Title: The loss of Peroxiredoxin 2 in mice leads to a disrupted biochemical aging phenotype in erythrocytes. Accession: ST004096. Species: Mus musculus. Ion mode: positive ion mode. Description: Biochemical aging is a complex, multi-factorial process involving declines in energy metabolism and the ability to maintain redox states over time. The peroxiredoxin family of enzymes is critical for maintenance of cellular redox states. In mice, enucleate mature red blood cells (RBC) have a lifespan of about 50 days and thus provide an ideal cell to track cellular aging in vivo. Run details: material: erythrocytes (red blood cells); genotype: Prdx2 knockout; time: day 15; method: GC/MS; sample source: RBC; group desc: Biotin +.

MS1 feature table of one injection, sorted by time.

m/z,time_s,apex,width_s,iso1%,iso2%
87.1,359,1.3e5,2,-,-
132.1,359,1.3e5,1,-,-
66.9,359,9.5e4,2,-,-
170.1,359,8.7e4,3,-,-
187.1,359,8.6e4,2,-,-
52.0,359,8.1e4,2,-,-
186.4,359,6.3e4,1,-,-
66.1,360,2.0e5,2,-,-
79.2,360,1.1e5,2,-,-
100.0,360,1.0e5,2,-,-
187.6,360,8.1e4,2,-,-
71.2,360,8.0e4,2,-,-
78.1,360,7.7e4,2,-,-
65.3,360,6.0e4,2,-,-
114.2,361,1.1e5,1,-,-
66.8,361,6.2e4,2,-,-
76.4,362,6.4e4,1,-,-
192.2,362,2.1e5,2,-,-
193.2,362,6.8e4,3,-,-
191.2,362,1.3e5,2,-,-
209.2,362,1.1e5,2,24,26
163.2,362,8.2e4,1,11,-
177.0,362,8.2e4,1,-,-
120.0,362,7.1e4,2,-,-
95.1,362,6.0e4,2,-,-
179.2,363,7.9e4,1,21,-
84.1,363,6.0e4,2,-,-
133.1,363,9.1e4,3,-,-
146.4,363,1.1e5,4,-,-
89.1,363,6.2e4,2,-,-
76.1,364,1.2e5,4,-,-
86.1,364,7.9e4,2,-,-
237.3,365,1.2e5,1,12,22
193.2,366,6.2e4,2,-,-
51.0,367,6.6e4,2,-,-
216.2,368,1.1e5,1,23,-
58.0,368,6.3e4,2,-,-
56.1,368,1.2e5,2,-,-
99.2,368,1.0e5,2,-,-
70.1,368,1.2e5,2,-,-
206.7,369,2.2e5,2,-,-
169.1,369,7.0e4,2,-,-
115.1,369,1.4e5,1,-,-
128.2,369,1.1e5,2,-,-
114.2,369,1.1e5,1,-,-
143.1,369,8.6e4,2,-,-
120.0,370,8.3e4,1,-,-
279.9,371,6.5e4,1,-,-
101.5,372,1.2e5,2,-,-
341.0,372,6.5e4,1,-,-
107.0,372,2.4e5,1,-,-
178.0,372,2.4e5,1,-,-
310.1,372,2.3e5,1,-,-
102.1,372,2.3e5,2,-,-
290.7,372,2.2e5,1,-,-
291.4,372,2.0e5,2,-,-
84.9,372,1.9e5,1,-,-
289.8,372,1.9e5,1,-,-
164.2,372,1.9e5,1,-,-
287.2,372,1.8e5,1,-,-
279.1,372,1.7e5,1,-,-
287.9,372,1.6e5,1,-,-
90.4,372,1.4e5,2,-,-
309.1,372,1.4e5,1,-,-
271.0,372,1.3e5,2,-,-
254.1,372,1.3e5,1,-,-
112.7,372,1.2e5,2,-,-
279.6,372,1.2e5,2,-,-
86.2,372,1.0e5,1,-,-
101.0,372,8.8e4,2,-,-
202.4,372,8.1e4,2,-,-
83.1,372,7.8e4,2,-,-
305.2,372,7.8e4,2,-,-
62.1,372,7.1e4,2,-,-
63.9,372,7.0e4,1,-,-
187.3,372,7.0e4,1,-,-
278.1,372,6.5e4,1,-,-
87.1,372,2.5e5,1,-,-
197.0,372,2.5e5,1,13,-
289.1,372,2.3e5,1,-,-
85.3,372,2.2e5,1,-,-
144.5,372,2.2e5,1,-,-
150.0,372,2.1e5,1,-,-
56.2,372,2.1e5,1,-,-
166.0,372,2.0e5,1,-,-
204.0,372,2.0e5,2,-,-
280.3,372,1.9e5,1,-,-
123.1,372,1.9e5,2,-,-
63.1,372,1.7e5,1,-,-
252.5,372,1.7e5,1,-,-
129.2,372,1.7e5,1,-,-
51.2,372,1.7e5,1,-,-
203.1,372,1.6e5,2,-,-
113.2,372,1.6e5,1,-,-
79.0,372,1.6e5,1,-,-
112.3,372,1.5e5,2,-,-
106.0,372,1.4e5,2,-,-
175.0,372,1.4e5,1,-,-
88.1,372,1.4e5,1,-,-
96.1,372,1.2e5,1,-,-
220.2,372,1.0e5,2,-,-
239.2,372,9.8e4,1,-,-
308.6,372,9.6e4,1,-,-
307.9,372,9.5e4,1,-,-
126.0,372,9.2e4,1,-,-
52.1,372,8.4e4,1,-,-
68.1,372,8.0e4,3,-,-
238.4,372,7.5e4,1,-,-
202.1,372,7.2e4,2,-,-
265.5,372,7.1e4,1,-,-
109.0,372,7.0e4,1,-,-
50.4,372,6.6e4,2,-,-
80.2,372,6.5e4,1,-,-
53.1,372,6.2e4,2,-,-
229.2,372,5.9e4,2,-,-
60.1,372,2.5e5,1,-,-
106.2,372,1.8e5,1,-,-
158.1,372,1.7e5,1,-,-
66.1,372,1.5e5,2,-,-
128.7,372,1.4e5,1,-,-
161.3,372,1.2e5,2,-,-
288.4,372,9.3e4,2,-,-
218.2,373,9.4e4,1,-,-
68.5,373,7.7e4,2,-,-
126.4,373,6.4e4,2,-,-
160.3,374,1.8e5,2,-,-
69.1,374,2.1e5,4,-,-
141.3,374,8.0e4,2,-,-
100.2,374,2.1e5,2,-,-
169.8,374,1.8e5,2,-,-
115.2,374,1.3e5,2,-,-
171.2,374,1.2e5,1,-,-
128.1,374,1.5e5,2,-,-
96.2,374,7.5e4,2,-,-
142.1,374,6.5e4,1,-,-
113.6,374,6.4e4,2,-,-
67.1,375,7.5e4,1,-,-
146.5,375,1.4e5,3,-,-
96.3,377,8.0e4,2,-,-
68.7,377,1.0e5,1,-,-
282.6,378,6.4e4,0,-,-
72.4,379,1.6e5,3,-,-
146.6,379,1.1e5,2,-,-
146.0,379,6.4e4,4,-,-
86.0,380,6.6e4,1,-,-
71.3,380,8.1e4,1,-,-
150.1,380,6.4e4,1,-,-
188.3,380,6.7e4,3,-,-
299.9,381,7.0e4,1,-,-
206.5,381,1.2e5,2,-,-
57.1,382,6.8e4,2,-,-
169.4,382,1.5e5,1,-,-
120.1,382,8.8e4,4,-,-
189.1,382,6.2e4,2,-,-
66.1,384,6.4e4,1,-,-
267.2,385,7.9e4,2,-,-
174.2,385,7.4e4,1,-,-
317.2,385,7.1e4,1,-,-
316.2,385,1.4e5,1,-,-
266.2,385,8.5e4,2,-,-
100.1,385,8.5e4,1,-,-
151.1,385,8.4e4,1,-,-
71.2,385,7.6e4,2,-,-
265.6,385,7.2e4,1,-,-
150.4,385,6.4e4,2,-,-
168.2,385,6.5e4,2,-,-
209.2,386,6.1e4,1,-,-
69.9,386,7.5e4,2,-,-
340.8,386,6.0e4,2,-,-
206.3,387,7.8e4,1,-,-
119.0,387,6.6e4,1,-,-
84.4,387,6.9e4,1,-,-
209.0,387,1.4e5,3,-,-
110.2,387,8.0e4,1,-,-
69.0,388,1.8e5,2,-,-
68.1,388,1.1e5,2,-,-
111.4,388,1.0e5,2,-,-
82.2,388,1.0e5,1,-,-
54.0,388,9.3e4,1,-,-
57.1,388,8.0e4,1,-,-
193.1,388,6.0e4,4,-,-
341.1,388,2.6e5,2,-,-
84.1,388,1.3e5,2,-,-
342.1,388,1.2e5,1,-,-
96.0,388,1.0e5,2,-,-
70.2,388,9.3e4,2,-,-
325.1,388,8.8e4,2,-,-
195.1,388,8.1e4,1,-,-
58.2,388,7.1e4,2,-,-
67.1,388,5.9e4,2,-,-
340.7,388,1.9e5,1,-,-
190.8,388,6.7e4,2,-,-
429.1,388,6.3e4,2,-,-
281.1,388,1.0e5,1,-,-
191.2,388,8.2e4,5,-,-
146.2,389,7.7e4,2,-,-
174.3,390,1.0e5,1,-,-
192.2,390,6.9e4,1,-,-
52.2,390,6.0e4,2,-,-
188.3,390,7.0e4,2,-,-
248.3,390,6.4e4,2,-,-
133.1,391,9.2e4,2,-,-
86.1,391,6.9e4,4,-,-
282.2,393,1.7e5,1,-,-
97.1,393,1.1e5,1,-,-
213.1,393,9.8e4,2,-,-
177.1,393,7.7e4,1,13,-
125.2,393,6.6e4,2,-,-
283.2,393,6.4e4,1,-,-
55.2,393,5.9e4,2,-,-
267.1,393,1.1e5,2,-,-
213.4,393,9.3e4,2,-,-
56.1,393,8.5e4,2,-,-
146.4,393,1.2e5,2,-,-
119.9,395,7.7e4,2,-,-
115.2,395,7.5e4,1,-,-
71.7,395,6.2e4,2,-,-
208.1,396,1.3e5,6,-,-
281.2,396,1.2e5,1,-,-
188.1,397,6.8e4,2,-,-
209.3,397,6.7e4,2,-,-
206.1,397,5.9e4,11,-,-
59.1,398,6.5e4,1,-,-
69.0,398,1.3e5,11,-,-
281.1,399,1.7e5,2,-,-
466.1,399,1.2e5,1,20,-
267.2,399,1.1e5,1,-,-
282.2,399,8.5e4,1,-,-
192.1,400,8.3e4,1,-,-
147.9,400,1.2e5,3,-,-
209.3,400,6.0e4,2,-,-
133.1,401,9.0e4,2,-,-
66.1,404,7.0e4,1,-,-
170.2,405,6.8e4,1,-,-
146.4,405,1.3e5,2,-,-
410.2,405,1.7e5,2,32,27
149.1,405,9.9e4,2,-,-
294.0,405,7.8e4,1,-,-
281.1,405,2.5e5,3,-,-
191.1,405,2.2e5,2,-,-
229.0,405,1.7e5,1,18,-
279.2,405,1.6e5,2,-,-
410.3,405,1.4e5,3,38,-
148.1,405,1.3e5,2,-,-
211.1,405,1.3e5,2,-,-
205.1,405,1.1e5,3,-,-
150.7,405,1.1e5,3,-,-
193.1,405,1.1e5,2,-,-
280.2,405,8.3e4,2,-,-
249.1,405,8.1e4,1,-,-
144.2,405,7.8e4,3,-,-
322.0,405,6.9e4,2,-,-
409.6,405,6.8e4,2,-,-
267.1,405,6.4e4,6,-,-
225.9,405,6.3e4,2,-,-
296.2,406,1.6e5,2,-,-
221.2,406,1.4e5,3,-,-
151.2,406,1.3e5,2,-,-
282.1,406,1.0e5,3,-,-
132.9,406,8.4e4,2,-,-
58.2,406,7.5e4,6,-,-
189.3,406,6.5e4,2,-,-
222.2,406,6.2e4,1,-,-
186.3,406,5.9e4,1,-,-
76.0,406,1.2e5,2,-,-
167.7,406,9.9e4,2,-,-
70.0,406,9.4e4,1,-,-
131.1,406,6.9e4,1,-,-
265.1,406,6.7e4,2,-,-
71.0,406,6.5e4,2,-,-
298.3,406,1.1e5,3,-,-
297.2,406,9.7e4,2,-,-
283.1,406,9.3e4,3,-,-
299.1,407,2.3e5,1,-,-
168.3,407,1.7e5,1,-,-
100.1,407,1.1e5,2,-,-
192.0,407,9.9e4,2,-,-
59.1,407,9.7e4,1,-,-
300.1,407,9.5e4,2,-,-
210.2,407,7.2e4,3,-,-
68.6,407,6.1e4,1,-,-
77.0,407,2.6e5,3,-,-
75.1,407,2.5e5,3,-,-
248.2,407,9.9e4,3,-,-
99.8,407,7.7e4,1,-,-
204.6,407,6.6e4,2,-,-
220.9,407,6.2e4,2,-,-
117.1,407,6.1e4,3,-,-
186.2,407,1.3e5,1,-,-
70.1,407,7.9e4,3,-,-
133.2,407,6.6e4,2,-,-
95.9,408,8.0e4,2,-,-
71.8,409,9.7e4,2,-,-
86.1,409,2.0e5,1,13,-
209.1,410,9.2e4,4,-,-
76.6,412,7.8e4,2,-,-
66.1,412,7.4e4,4,-,-
205.0,412,6.3e4,1,-,-
221.1,412,1.0e5,2,-,-
217.4,415,1.9e5,1,-,-
148.1,415,1.5e5,2,-,-
278.1,415,1.3e5,2,-,-
117.2,415,9.7e4,1,-,-
115.8,415,9.1e4,2,-,-
145.3,415,7.9e4,3,-,-
189.2,415,7.8e4,1,-,-
188.2,415,1.6e5,1,-,-
133.1,415,1.2e5,1,-,-
202.6,415,9.6e4,1,-,-
146.1,415,9.3e4,2,-,-
131.1,415,8.4e4,2,-,-
215.6,415,7.9e4,1,-,-
117.0,415,6.9e4,4,-,-
193.1,415,6.2e4,2,-,-
191.5,415,6.1e4,2,-,-
116.3,415,6.0e4,1,-,-
71.3,415,6.0e4,3,-,-
239.0,415,1.2e5,2,-,-
113.1,415,1.1e5,1,-,-
113.9,415,9.5e4,1,-,-
132.1,415,8.9e4,2,-,-
182.3,415,7.6e4,2,-,-
103.1,415,6.8e4,1,-,-
86.1,415,6.1e4,2,-,-
59.1,415,1.6e5,2,-,-
255.0,415,1.4e5,2,-,-
69.0,415,1.2e5,4,-,-
149.1,415,8.7e4,1,-,-
58.2,415,8.5e4,2,-,-
167.1,415,7.3e4,1,17,-
239.3,415,7.0e4,2,-,-
240.3,416,1.1e5,2,-,-
205.3,417,6.2e4,1,-,-
221.2,418,1.3e5,1,24,-
209.1,418,1.0e5,3,17,-
120.1,418,6.4e4,1,-,-
96.0,418,7.0e4,1,-,-
68.7,418,7.3e4,3,-,-
65.8,419,6.9e4,2,-,-
193.1,420,6.4e4,4,-,-
206.6,422,1.6e5,2,-,-
172.1,422,2.1e5,1,-,-
58.1,422,1.9e5,1,-,-
74.1,422,1.4e5,1,-,-
126.2,422,1.3e5,1,-,-
117.1,422,1.2e5,1,15,-
86.4,422,8.5e4,2,-,-
59.1,422,8.3e4,2,-,-
70.2,422,6.7e4,1,-,-
100.2,423,1.1e5,1,-,-
71.3,423,8.8e4,1,-,-
98.2,423,8.4e4,1,-,-
190.9,423,8.3e4,2,-,-
146.2,425,7.9e4,2,-,-
99.1,425,6.3e4,2,-,-
155.1,425,6.2e4,2,-,-
263.3,425,1.2e5,1,-,-
281.2,425,9.6e4,2,-,-
170.1,426,6.8e4,2,-,-
68.1,426,8.4e4,2,-,-
209.2,426,7.0e4,4,-,-
110.9,426,6.9e4,2,-,-
56.1,426,1.8e5,2,-,-
69.1,426,1.4e5,7,-,-
55.2,426,6.7e4,1,-,-
77.1,426,1.9e5,4,-,-
296.2,426,1.0e5,2,-,-
98.2,426,7.4e4,1,-,-
120.1,426,6.2e4,3,-,-
218.3,427,2.1e5,1,-,-
117.2,427,1.9e5,2,-,-
219.0,427,1.4e5,2,-,-
131.1,427,6.7e4,2,-,-
57.1,427,6.5e4,3,-,-
59.1,427,6.5e4,3,-,-
219.4,427,9.3e4,2,-,-
148.2,427,9.1e4,5,-,-
116.9,427,8.8e4,2,-,-
221.2,427,8.4e4,2,-,-
58.1,427,7.4e4,2,-,-
133.1,428,6.9e4,3,-,-
75.5,429,6.6e4,1,-,-
96.0,429,6.3e4,2,-,-
208.2,431,1.1e5,9,-,-
75.1,432,1.7e5,12,-,-
146.6,432,1.6e5,2,-,-
145.4,434,7.9e4,2,-,-
66.0,435,6.1e4,2,-,-
147.8,436,8.3e4,3,-,-
112.3,436,6.9e4,2,-,-
146.0,436,6.3e4,6,-,-
66.3,436,5.9e4,2,-,-
146.4,437,1.0e5,1,-,-
133.1,437,6.4e4,4,-,-
58.1,437,1.6e5,2,-,-
190.8,438,6.3e4,3,-,-
149.0,438,6.2e4,7,-,-
373.3,438,6.1e4,1,-,-
114.3,440,6.4e4,1,-,-
255.2,440,6.7e4,1,18,-
